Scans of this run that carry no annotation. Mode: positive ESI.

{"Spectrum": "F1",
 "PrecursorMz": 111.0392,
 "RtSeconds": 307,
 "masses": [87.1100, 88.0246, 88.9905, 97.0266, 98.0063, 99.0094, 100.0123, 105.9782, 106.0355],
 "heights": [32, 100, 24, 75, 88, 76, 16, 59, 74]}

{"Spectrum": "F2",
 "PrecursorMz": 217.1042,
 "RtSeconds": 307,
 "masses": [105.0328, 106.0355, 115.9810, 118.0522, 133.9269, 141.0861, 144.0916, 145.0191, 155.1057, 158.0787, 160.9920, 165.0916, 172.1105, 174.1589, 178.9962, 181.0336, 183.0003, 183.1052, 193.0014, 194.1108, 194.1438, 196.1156, 197.9967, 198.9603, 199.1707, 204.1254, 215.0225, 217.1053],
 "heights": [36, 43, 34, 53, 38, 28, 37, 30, 32, 29, 33, 37, 40, 34, 40, 39, 32, 39, 27, 41, 34, 33, 32, 29, 37, 49, 37, 100]}

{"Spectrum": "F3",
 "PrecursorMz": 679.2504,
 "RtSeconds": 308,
 "masses": [189.0937, 271.9349, 272.0923, 299.1399, 337.1034, 337.1528, 338.1078, 341.1658, 343.8371, 348.2122, 355.2032, 365.1350, 365.2008, 366.1414, 366.1888, 386.2186, 421.1555, 427.0514, 462.1541, 506.3354, 508.7810, 514.6141, 519.2294, 557.0898, 622.2217, 625.2904, 653.3396, 676.4476],
 "heights": [7, 8, 9, 7, 58, 8, 16, 7, 7, 8, 7, 100, 7, 22, 10, 8, 8, 7, 8, 8, 8, 7, 9, 7, 8, 7, 7, 9]}

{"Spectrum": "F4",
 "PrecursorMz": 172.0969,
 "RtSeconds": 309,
 "masses": [95.0839, 97.9906, 112.0600, 114.1109, 119.8933, 122.0187, 125.9838, 127.0998, 128.9874, 131.9966, 135.0798, 137.0907, 137.9604, 141.0389, 147.0397, 150.0180, 153.0524, 153.0865, 155.1041, 155.1354, 156.0406, 156.9908, 159.0426, 159.0777, 161.0422, 168.0193, 168.0579, 172.0994],
 "heights": [49, 52, 34, 62, 71, 46, 73, 47, 97, 53, 37, 32, 63, 76, 79, 52, 34, 70, 100, 82, 59, 10, 75, 57, 48, 40, 60, 69]}

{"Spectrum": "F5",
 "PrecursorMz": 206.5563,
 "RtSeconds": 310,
 "masses": [84.9597, 105.0335, 107.0842, 115.9596, 125.9879, 129.0935, 130.0485, 132.0148, 136.0822, 141.9778, 148.0927, 149.0257, 149.8423, 150.9810, 151.0005, 168.0914, 174.0933, 179.0680, 183.0998, 185.0988, 189.0967, 190.1230, 194.0967, 195.0535, 197.0188, 197.1890],
 "heights": [50, 51, 40, 49, 37, 35, 54, 55, 39, 51, 56, 54, 15, 48, 37, 48, 24, 65, 59, 16, 35, 38, 47, 72, 100, 48]}

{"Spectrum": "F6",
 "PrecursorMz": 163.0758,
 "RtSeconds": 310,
 "masses": [83.9365, 83.9839, 100.9889, 105.0347, 106.0395, 117.0498, 122.0955, 128.1104, 130.0530, 137.0091, 138.9897, 139.9806, 141.0222, 144.8994, 145.0167, 152.0945, 163.0777],
 "heights": [23, 4, 12, 100, 15, 16, 8, 3, 17, 13, 19, 28, 13, 13, 11, 16, 92]}

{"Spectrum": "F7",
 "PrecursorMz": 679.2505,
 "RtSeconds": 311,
 "masses": [160.9942, 182.0360, 205.0780, 211.0949, 265.1871, 337.1046, 338.1076, 339.1194, 353.1301, 361.2009, 365.0919, 365.1358, 365.1960, 366.1352, 408.0753, 454.3397, 461.2907, 462.2007, 534.1811, 557.2114, 557.3193, 563.5840, 572.2736, 573.3204, 645.2081, 652.2216, 677.3740, 677.4296],
 "heights": [8, 9, 7, 9, 8, 55, 14, 7, 11, 7, 8, 100, 11, 18, 11, 8, 8, 8, 8, 11, 9, 7, 10, 7, 11, 9, 9, 13]}

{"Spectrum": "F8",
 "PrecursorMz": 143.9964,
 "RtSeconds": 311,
 "masses": [84.9612, 98.1027, 104.0103, 115.0770, 121.9656, 125.9859, 133.0539],
 "heights": [100, 36, 57, 34, 75, 41, 60]}

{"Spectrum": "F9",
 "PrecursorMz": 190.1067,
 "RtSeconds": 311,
 "masses": [87.0413, 95.0838, 97.9905, 105.0326, 106.0702, 125.0949, 125.9859, 128.0339, 130.0394, 130.0878, 132.0948, 133.0172, 144.9951, 148.0854, 149.0936, 155.9709, 157.0679, 160.9891, 162.0048, 163.0161, 167.9547, 167.9753, 168.9482, 169.1136, 171.0271, 178.0637, 181.0368, 190.1047],
 "heights": [45, 30, 32, 52, 33, 54, 22, 39, 46, 61, 32, 41, 24, 28, 45, 27, 27, 29, 35, 30, 32, 69, 43, 27, 26, 48, 31, 100]}

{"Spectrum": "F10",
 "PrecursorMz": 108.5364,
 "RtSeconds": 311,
 "masses": [87.0042, 97.0285, 100.0222],
 "heights": [68, 74, 100]}

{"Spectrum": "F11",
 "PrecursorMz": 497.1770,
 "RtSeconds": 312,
 "masses": [109.0622, 141.0529, 142.9792, 172.0974, 183.1486, 200.9337, 209.1495, 219.1163, 233.0776, 233.1577, 237.0843, 259.1064, 261.1107, 262.1138, 267.1548, 289.1491, 337.1005, 364.1959, 368.7403, 369.2100, 381.0917, 402.2325, 403.1662, 435.1376, 436.2581, 444.3138, 495.3127, 497.1766],
 "heights": [10, 10, 8, 9, 8, 8, 10, 9, 21, 10, 9, 13, 14, 12, 8, 13, 13, 8, 9, 8, 18, 8, 8, 9, 8, 8, 12, 100]}

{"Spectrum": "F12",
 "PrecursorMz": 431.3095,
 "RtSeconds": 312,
 "masses": [105.0713, 106.0415, 114.0906, 133.0662, 179.0041, 188.0561, 215.1438, 227.1330, 233.0761, 234.1575, 241.0374, 249.0952, 254.0936, 254.2471, 255.0960, 255.2559, 262.1428, 297.1362, 299.1637, 309.1250, 313.1861, 318.1526, 335.1767, 344.8254, 367.1919, 383.6866, 396.1510, 398.2788],
 "heights": [37, 40, 35, 56, 39, 37, 35, 35, 56, 36, 39, 46, 35, 100, 40, 37, 35, 64, 36, 44, 37, 43, 43, 39, 38, 37, 38, 37]}

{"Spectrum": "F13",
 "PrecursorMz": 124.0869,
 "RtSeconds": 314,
 "masses": [82.0250, 84.9634, 106.0457, 107.0616, 107.0843, 124.0886],
 "heights": [19, 19, 22, 5, 19, 100]}

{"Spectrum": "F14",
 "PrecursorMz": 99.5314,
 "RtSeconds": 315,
 "masses": [79.0198, 82.0133, 88.0217, 97.0274],
 "heights": [100, 59, 11, 79]}

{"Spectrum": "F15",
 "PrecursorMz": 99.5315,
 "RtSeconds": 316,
 "masses": [79.0127, 79.0339, 82.0168, 88.0235, 96.0069, 97.0282, 98.0102, 98.0240],
 "heights": [94, 92, 86, 94, 58, 89, 100, 85]}

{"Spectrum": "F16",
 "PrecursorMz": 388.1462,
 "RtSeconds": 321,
 "masses": [111.0856, 131.0845, 134.0811, 138.0631, 157.0879, 172.1028, 189.1293, 204.9643, 223.1551, 233.0686, 239.1321, 257.1421, 264.9316, 275.1527, 286.1012, 287.2053, 305.1079, 325.1595, 331.1544, 341.1316, 347.6670, 349.1291, 356.1143, 364.2151, 365.1303, 365.2137, 366.1509, 383.1432],
 "heights": [32, 46, 39, 30, 34, 39, 35, 34, 35, 34, 38, 56, 41, 73, 32, 32, 41, 38, 31, 79, 31, 45, 30, 35, 100, 35, 41, 35]}

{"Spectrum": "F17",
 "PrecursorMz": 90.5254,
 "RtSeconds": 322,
 "masses": [79.0155, 88.0234],
 "heights": [74, 100]}

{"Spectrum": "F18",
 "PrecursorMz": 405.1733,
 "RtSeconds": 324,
 "masses": [94.0649, 125.0616, 133.0677, 136.9208, 166.0560, 173.0796, 195.9535, 203.0616, 216.0635, 221.0306, 226.0184, 237.0966, 259.1385, 269.1421, 270.2440, 274.0865, 280.1564, 281.0357, 288.1427, 327.2133, 342.1211, 359.1333, 364.1555, 374.7549, 376.2151, 382.1696, 382.7955, 390.2691],
 "heights": [41, 51, 45, 43, 44, 52, 40, 43, 40, 40, 44, 39, 45, 44, 52, 39, 44, 40, 59, 44, 41, 46, 100, 42, 40, 85, 42, 40]}

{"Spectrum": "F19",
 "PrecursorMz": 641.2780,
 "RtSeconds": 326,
 "masses": [129.0663, 137.0975, 158.1011, 182.1110, 194.0910, 196.0960, 199.1478, 243.7645, 255.1497, 259.1671, 281.1088, 281.1627, 305.1944, 313.1966, 335.2151, 337.1341, 342.1833, 349.0253, 356.7032, 365.1411, 462.2348, 521.2424, 561.3535, 580.2677, 581.2609, 582.2532, 638.3378, 641.2777],
 "heights": [14, 15, 14, 13, 13, 12, 25, 14, 12, 13, 13, 15, 15, 14, 13, 14, 14, 11, 12, 13, 13, 13, 12, 11, 45, 36, 13, 100]}

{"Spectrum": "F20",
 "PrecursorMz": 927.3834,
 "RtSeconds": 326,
 "masses": [143.0719, 181.1016, 185.1284, 206.1156, 463.2527, 515.0421, 604.7789, 627.2766, 627.3446, 652.1603, 679.9644, 689.3138, 747.3022, 747.3403, 760.5677, 774.0496, 791.9857, 792.9932, 806.3628, 807.3449, 849.4240, 854.4727, 866.5394, 867.3577, 868.3596, 923.0181, 924.4511, 927.3848],
 "heights": [16, 15, 16, 15, 16, 20, 18, 18, 19, 19, 19, 18, 20, 25, 18, 16, 16, 29, 19, 27, 16, 18, 16, 50, 22, 63, 18, 100]}

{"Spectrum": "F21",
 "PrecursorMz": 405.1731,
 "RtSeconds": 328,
 "masses": [89.0562, 113.9622, 116.0025, 123.0818, 133.0884, 149.0572, 150.0639, 154.9309, 160.9917, 163.0786, 212.9242, 241.0685, 270.2436, 271.0864, 275.1475, 305.1101, 323.1299, 341.1284, 346.1265, 364.0292, 364.1506, 365.1381, 369.2141, 376.0146, 377.1412, 387.2368, 387.2820, 403.2405],
 "heights": [46, 48, 44, 54, 44, 56, 44, 45, 45, 85, 44, 53, 100, 44, 48, 76, 49, 54, 44, 50, 45, 55, 50, 50, 50, 62, 60, 56]}

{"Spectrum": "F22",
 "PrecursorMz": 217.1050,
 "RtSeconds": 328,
 "masses": [105.0306, 118.0241, 119.0892, 123.9568, 125.9905, 139.8890, 147.0397, 155.0165, 157.1053, 158.0762, 160.9892, 162.0960, 169.9836, 179.1266, 185.1015, 195.0478, 195.0702, 195.9514, 197.0132, 199.1426, 199.9599, 200.0696, 201.1425, 203.0673, 207.0674, 215.0185, 215.1147, 217.1057],
 "heights": [22, 20, 22, 12, 27, 24, 30, 17, 27, 32, 13, 18, 16, 26, 27, 25, 8, 24, 14, 18, 19, 15, 5, 5, 33, 22, 18, 100]}

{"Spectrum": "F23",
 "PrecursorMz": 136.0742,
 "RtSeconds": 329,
 "masses": [98.9751, 124.5485, 136.0750],
 "heights": [31, 27, 100]}

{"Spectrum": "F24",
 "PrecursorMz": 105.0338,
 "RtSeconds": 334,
 "masses": [78.0401, 95.0495, 98.6825, 105.0320],
 "heights": [34, 77, 53, 100]}

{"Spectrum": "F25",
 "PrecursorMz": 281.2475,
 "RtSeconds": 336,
 "masses": [81.0670, 83.0880, 93.0724, 97.1007, 105.0712, 107.0873, 109.0642, 137.0975, 139.1115, 145.1028, 147.1158, 151.0395, 161.1631, 175.1440, 178.1266, 179.1530, 185.1565, 195.1644, 197.0130, 214.1067, 223.0847, 241.0836, 247.0971, 253.2417, 259.1287, 263.2411, 264.2519, 265.1740],
 "heights": [48, 51, 46, 45, 49, 59, 49, 54, 96, 57, 54, 43, 49, 40, 53, 58, 62, 46, 46, 45, 45, 47, 55, 66, 50, 100, 40, 57]}

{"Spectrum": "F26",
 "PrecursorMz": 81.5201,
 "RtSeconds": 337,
 "masses": [79.0174, 79.5153],
 "heights": [100, 81]}

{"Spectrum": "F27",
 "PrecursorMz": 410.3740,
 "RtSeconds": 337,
 "masses": [114.0937, 123.1257, 125.0970, 135.0981, 136.1238, 181.1597, 184.1693, 185.1906, 226.2184, 252.2302, 263.2285, 280.2360, 284.0431, 290.2521, 304.0804, 321.3086, 331.2910, 334.0956, 334.3072, 344.2643, 348.3268, 353.6569, 363.1644, 367.3665, 376.3191, 377.3252, 385.7025, 410.3742],
 "heights": [10, 9, 10, 8, 8, 8, 9, 10, 9, 12, 11, 9, 8, 8, 9, 8, 8, 8, 11, 10, 24, 11, 8, 9, 46, 26, 11, 100]}

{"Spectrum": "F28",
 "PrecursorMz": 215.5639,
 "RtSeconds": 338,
 "masses": [99.8571, 105.0353, 121.8583, 123.1169, 158.0936, 160.9941, 172.0686, 173.1500, 185.0878, 193.9996, 199.1312, 200.0778, 201.0605, 203.0330, 203.0642, 206.8241, 207.0529],
 "heights": [8, 73, 94, 95, 78, 90, 95, 94, 100, 79, 89, 87, 76, 81, 59, 37, 60]}

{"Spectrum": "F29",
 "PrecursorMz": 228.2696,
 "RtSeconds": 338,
 "masses": [105.0330, 114.0958, 127.0750, 127.1176, 128.9262, 135.0797, 149.0608, 151.1128, 160.9884, 161.9389, 164.9918, 170.0922, 173.1265, 178.9960, 184.0047, 186.9588, 188.1296, 188.9677, 193.1531, 194.8312, 197.0074, 204.0371, 209.1563, 210.0504, 210.1541, 211.0945, 216.0557, 228.2670],
 "heights": [19, 18, 19, 24, 16, 14, 41, 15, 16, 16, 7, 19, 18, 15, 10, 5, 19, 8, 8, 11, 14, 14, 20, 4, 8, 12, 22, 100]}

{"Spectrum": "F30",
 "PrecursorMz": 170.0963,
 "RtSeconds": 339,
 "masses": [93.0571, 93.0705, 106.0374, 120.1066, 123.0331, 127.0795, 134.9988, 135.0150, 138.0606, 143.0695, 144.1393, 151.0713, 151.1177, 156.9781, 158.0761, 160.1400, 167.0425, 168.0758, 170.0965],
 "heights": [12, 14, 15, 1, 16, 11, 18, 6, 13, 12, 10, 17, 13, 17, 8, 2, 12, 12, 100]}

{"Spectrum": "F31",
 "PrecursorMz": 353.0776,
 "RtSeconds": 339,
 "masses": [127.0974, 174.1325, 178.9987, 179.1104, 189.0826, 196.0960, 212.0810, 213.0056, 245.1073, 250.8712, 253.0424, 265.1255, 267.1624, 268.9756, 274.1488, 283.0221, 294.3174, 295.2083, 298.0848, 302.1179, 308.2271, 313.1157, 314.1896, 331.1869, 334.3073, 340.1745, 351.1153, 353.0763],
 "heights": [100, 66, 58, 64, 78, 59, 83, 63, 58, 89, 70, 79, 58, 63, 76, 64, 83, 63, 79, 57, 58, 67, 70, 58, 78, 61, 83, 88]}

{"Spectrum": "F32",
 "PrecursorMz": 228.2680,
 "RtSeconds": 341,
 "masses": [95.0876, 105.0325, 121.0716, 125.0948, 127.0763, 137.0230, 139.1115, 141.0883, 149.0616, 154.0920, 166.0841, 166.1507, 166.2045, 184.1234, 187.0486, 191.1440, 196.1405, 197.0437, 208.0525, 209.1495, 211.0630, 211.1311, 211.1688, 212.1273, 213.0288, 216.0633, 216.1393, 228.2688],
 "heights": [54, 29, 19, 23, 24, 23, 19, 20, 22, 22, 19, 19, 16, 30, 25, 30, 17, 16, 26, 34, 24, 31, 32, 19, 18, 22, 22, 100]}

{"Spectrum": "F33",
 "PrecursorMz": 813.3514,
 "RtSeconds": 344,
 "masses": [95.0839, 99.0444, 119.0893, 182.1006, 195.1225, 197.1334, 251.1843, 330.2127, 373.1789, 393.2044, 397.2088, 453.2222, 483.3480, 485.2225, 538.2793, 542.1285, 551.3238, 573.2531, 603.2553, 635.2985, 652.2579, 679.2710, 681.4127, 698.0849, 753.3261, 754.3190, 768.4301, 813.3497],
 "heights": [9, 10, 10, 11, 12, 9, 9, 10, 10, 15, 11, 17, 10, 13, 9, 12, 9, 9, 9, 10, 10, 9, 9, 9, 28, 12, 10, 100]}

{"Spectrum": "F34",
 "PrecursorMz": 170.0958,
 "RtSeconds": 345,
 "masses": [81.0690, 85.1047, 99.0405, 105.0286, 111.0584, 145.8584, 146.0314, 150.8150, 151.0813, 152.0776, 155.9711, 157.0506, 159.0753, 170.0970],
 "heights": [13, 17, 13, 15, 20, 14, 12, 12, 24, 9, 10, 2, 19, 100]}

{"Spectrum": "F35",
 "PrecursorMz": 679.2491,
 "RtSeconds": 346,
 "masses": [90.0987, 120.0807, 124.0343, 215.0565, 227.1318, 235.1172, 248.1644, 263.1581, 269.1805, 287.1987, 336.1825, 337.1049, 338.1021, 351.1345, 355.1472, 355.2408, 365.1359, 365.6738, 366.1404, 434.2677, 448.1993, 493.2548, 564.3165, 581.3275, 600.8112, 637.4249, 660.3511, 664.4755],
 "heights": [12, 13, 11, 18, 14, 12, 12, 11, 14, 13, 12, 90, 18, 15, 27, 11, 100, 13, 18, 13, 14, 13, 11, 14, 11, 11, 12, 11]}

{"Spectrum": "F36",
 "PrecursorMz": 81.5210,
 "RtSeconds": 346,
 "masses": [79.0178],
 "heights": [100]}

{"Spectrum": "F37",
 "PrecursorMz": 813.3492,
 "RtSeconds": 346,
 "masses": [123.0443, 169.1009, 181.1012, 185.1368, 251.1890, 253.1851, 303.0694, 311.2060, 312.2091, 330.2126, 371.2168, 472.2573, 480.1928, 498.2926, 499.3494, 573.1688, 573.2688, 629.8378, 693.3009, 717.2302, 717.6403, 734.8011, 753.3309, 754.3343, 755.3197, 756.3309, 811.5551, 813.3457],
 "heights": [11, 11, 11, 11, 18, 16, 14, 13, 20, 12, 13, 13, 12, 12, 11, 12, 12, 12, 19, 12, 11, 15, 34, 16, 12, 11, 23, 100]}

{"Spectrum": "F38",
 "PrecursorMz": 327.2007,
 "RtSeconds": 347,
 "masses": [91.0523, 104.0609, 107.0925, 117.0842, 159.0200, 161.8430, 172.0949, 174.0933, 175.0890, 187.0461, 199.0529, 210.1428, 231.2371, 242.1903, 249.1832, 261.1267, 262.9934, 267.1562, 280.1032, 285.1637, 299.2533, 302.2772, 306.2307, 308.2903, 310.2868, 325.2814, 325.3267, 327.1996],
 "heights": [22, 22, 42, 15, 26, 24, 18, 25, 24, 24, 18, 23, 19, 16, 21, 12, 19, 20, 20, 22, 20, 17, 23, 17, 19, 17, 15, 100]}

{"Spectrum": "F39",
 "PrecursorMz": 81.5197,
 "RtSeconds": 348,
 "masses": [79.0162],
 "heights": [100]}

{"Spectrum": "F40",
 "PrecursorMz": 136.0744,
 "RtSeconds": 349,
 "masses": [98.6075, 134.5396, 136.0722],
 "heights": [5, 26, 100]}

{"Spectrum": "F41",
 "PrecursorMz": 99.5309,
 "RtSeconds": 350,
 "masses": [77.9962, 82.0114, 88.0216, 97.0265],
 "heights": [50, 50, 52, 100]}

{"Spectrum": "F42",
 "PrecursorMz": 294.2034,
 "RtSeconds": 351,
 "masses": [111.1148, 112.0384, 113.0407, 123.0816, 151.1093, 168.0835, 173.1448, 175.0993, 183.1078, 201.0944, 213.0840, 215.0125, 220.0827, 226.0869, 235.1534, 237.1454, 249.0418, 255.2357, 256.0941, 257.0750, 257.2057, 277.2111, 277.7654, 278.2215, 283.1760, 284.1068, 292.3051, 294.2075],
 "heights": [15, 15, 12, 14, 16, 12, 12, 14, 18, 12, 10, 12, 13, 16, 11, 14, 16, 9, 20, 21, 10, 15, 18, 22, 17, 18, 13, 100]}

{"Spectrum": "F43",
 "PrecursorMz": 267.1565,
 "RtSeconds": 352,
 "masses": [98.9804, 109.0455, 119.0500, 125.0659, 125.9480, 133.1067, 141.0883, 155.0461, 163.0287, 172.1026, 185.1609, 186.1097, 189.1783, 198.9994, 208.1243, 208.1444, 212.0810, 223.0866, 231.2097, 239.1982, 248.1531, 249.1443, 249.2050, 253.0551, 255.1246, 258.7768, 262.0912, 267.1562],
 "heights": [15, 19, 18, 14, 9, 11, 17, 16, 16, 13, 25, 27, 17, 16, 13, 18, 16, 12, 14, 13, 18, 16, 17, 22, 16, 26, 14, 100]}

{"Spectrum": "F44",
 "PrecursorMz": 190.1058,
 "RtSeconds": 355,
 "masses": [87.0524, 105.0328, 109.0995, 125.9859, 130.0915, 131.0867, 138.9334, 147.0637, 148.0975, 149.0887, 149.9493, 149.9712, 150.0662, 155.1031, 160.9815, 162.0580, 165.9843, 167.9744, 168.1093, 171.0999, 172.9626, 181.1090, 190.1054],
 "heights": [39, 22, 18, 15, 35, 26, 17, 24, 22, 26, 22, 18, 18, 17, 14, 17, 22, 25, 18, 16, 23, 22, 100]}

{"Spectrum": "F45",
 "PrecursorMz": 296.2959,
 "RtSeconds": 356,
 "masses": [81.0725, 82.0619, 97.1049, 105.0328, 110.9892, 125.1327, 138.1355, 139.0812, 151.1154, 165.0916, 165.1299, 170.1158, 183.1133, 216.0518, 219.2136, 222.1138, 239.1245, 239.2414, 247.0849, 249.0545, 252.1358, 254.1413, 257.2477, 277.2177, 278.3092, 279.2188, 294.2188, 296.2935],
 "heights": [29, 46, 35, 43, 37, 45, 55, 40, 40, 31, 50, 36, 36, 38, 37, 37, 35, 30, 47, 50, 42, 40, 31, 30, 35, 37, 30, 100]}

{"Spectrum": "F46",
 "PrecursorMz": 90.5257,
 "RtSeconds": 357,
 "masses": [79.0191, 81.7200, 86.3638, 88.0203, 88.3091, 90.5276],
 "heights": [88, 17, 22, 100, 19, 62]}

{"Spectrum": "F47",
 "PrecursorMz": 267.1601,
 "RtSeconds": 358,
 "masses": [87.0469, 98.0693, 98.9880, 101.0589, 115.0344, 134.0926, 141.1215, 155.0468, 160.9841, 165.0916, 172.0923, 179.0042, 179.1425, 186.1128, 197.0104, 206.1700, 209.1209, 221.1430, 239.0661, 245.0795, 245.1324, 247.0661, 256.0974, 256.1515, 257.1676, 257.2920, 265.1414, 267.1571],
 "heights": [13, 16, 31, 18, 13, 16, 10, 18, 13, 19, 16, 21, 12, 24, 9, 15, 19, 19, 22, 20, 9, 12, 9, 9, 12, 9, 22, 100]}

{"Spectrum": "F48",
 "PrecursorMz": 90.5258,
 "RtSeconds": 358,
 "masses": [78.9862, 79.0170, 87.0006, 88.0236],
 "heights": [20, 25, 26, 100]}

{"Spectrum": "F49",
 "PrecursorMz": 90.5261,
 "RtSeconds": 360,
 "masses": [76.5162, 79.0183, 79.4818, 88.0229, 88.5242],
 "heights": [49, 7, 10, 100, 49]}

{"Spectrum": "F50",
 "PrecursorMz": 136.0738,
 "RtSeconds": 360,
 "masses": [91.0600, 95.0626, 116.8650, 117.9615, 136.0751],
 "heights": [21, 28, 3, 21, 100]}

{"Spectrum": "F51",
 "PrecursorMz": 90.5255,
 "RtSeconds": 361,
 "masses": [75.1035, 79.0184, 88.0226, 88.1037],
 "heights": [3, 100, 62, 7]}

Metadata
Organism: Homo sapiens
Mass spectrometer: maXis (Bruker Daltonics maXis series)
Preparation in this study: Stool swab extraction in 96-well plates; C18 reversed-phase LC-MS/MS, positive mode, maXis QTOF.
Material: human stool
Project: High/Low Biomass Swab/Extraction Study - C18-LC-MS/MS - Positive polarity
